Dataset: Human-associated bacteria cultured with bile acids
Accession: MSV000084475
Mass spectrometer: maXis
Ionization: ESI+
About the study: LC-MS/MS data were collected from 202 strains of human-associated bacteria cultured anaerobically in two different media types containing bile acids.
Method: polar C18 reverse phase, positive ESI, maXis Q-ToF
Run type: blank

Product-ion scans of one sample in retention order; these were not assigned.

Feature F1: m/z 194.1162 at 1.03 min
(82.940;8.3); (92.899;7.2); (107.048;34.3); (123.966;6.0); (132.003;6.2); (135.044;100.0); (136.048;12.2); (136.929;6.9); (137.070;6.2); (185.965;6.4)

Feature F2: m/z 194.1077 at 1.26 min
(82.934;11.4); (91.056;9.9); (103.957;12.6); (107.050;70.8); (117.040;12.4); (118.945;10.9); (122.058;13.4); (135.046;100.0); (149.109;12.1); (188.919;10.9)

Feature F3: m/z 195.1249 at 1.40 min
(90.952;12.2); (98.986;8.6); (107.051;68.7); (107.960;10.6); (127.945;8.2); (134.944;9.1); (135.043;100.0); (141.977;9.5); (152.932;11.1); (178.922;9.8)

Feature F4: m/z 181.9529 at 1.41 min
(84.961;15.3); (87.945;8.9); (95.974;17.7); (97.970;100.0); (100.894;9.2); (111.973;9.4); (113.963;39.6); (124.102;11.9); (131.975;19.0); (141.961;28.4)

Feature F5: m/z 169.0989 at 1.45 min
(79.948;10.3); (84.959;100.0); (86.953;17.8); (97.996;11.1); (113.962;8.8); (115.054;8.8); (121.079;13.1); (135.939;9.8); (140.020;11.6); (144.963;10.1)

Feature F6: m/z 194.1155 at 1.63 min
(106.878;12.5); (107.049;67.4); (107.932;12.1); (108.082;10.9); (135.044;100.0); (136.050;7.9); (137.048;8.6); (139.010;8.9); (158.954;8.6); (186.943;9.6)

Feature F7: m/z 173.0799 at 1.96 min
(84.960;30.8); (85.963;11.3); (88.953;16.8); (90.905;100.0); (108.913;14.3); (110.912;11.8); (133.926;12.7); (133.952;14.5); (149.940;15.6); (150.016;11.6)

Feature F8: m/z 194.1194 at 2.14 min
(91.053;18.1); (98.060;12.4); (107.051;68.8); (108.054;10.5); (124.919;13.8); (135.044;100.0); (136.046;23.8); (146.936;12.9); (147.958;11.7); (186.934;12.1)

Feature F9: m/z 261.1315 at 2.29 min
(126.982;4.4); (157.064;4.7); (168.993;6.9); (177.113;6.5); (177.972;5.5); (182.928;9.5); (187.073;4.9); (214.924;4.4); (225.069;4.5); (261.129;100.0)

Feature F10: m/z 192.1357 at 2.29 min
(107.053;25.6); (111.041;7.1); (119.007;8.4); (129.944;6.5); (135.043;100.0); (152.055;12.4); (172.992;10.1); (178.913;8.8); (186.935;7.6); (188.925;10.5)

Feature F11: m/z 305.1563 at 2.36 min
(84.080;18.9); (100.970;10.0); (139.964;10.2); (158.935;13.4); (207.932;9.5); (240.913;9.4); (241.962;10.4); (253.098;10.4); (287.108;9.5); (305.156;100.0)

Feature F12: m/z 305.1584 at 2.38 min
(76.974;6.6); (84.084;12.0); (84.960;7.8); (110.071;12.4); (166.100;6.7); (179.881;6.3); (220.861;13.0); (245.957;7.3); (270.840;9.0); (305.161;100.0)
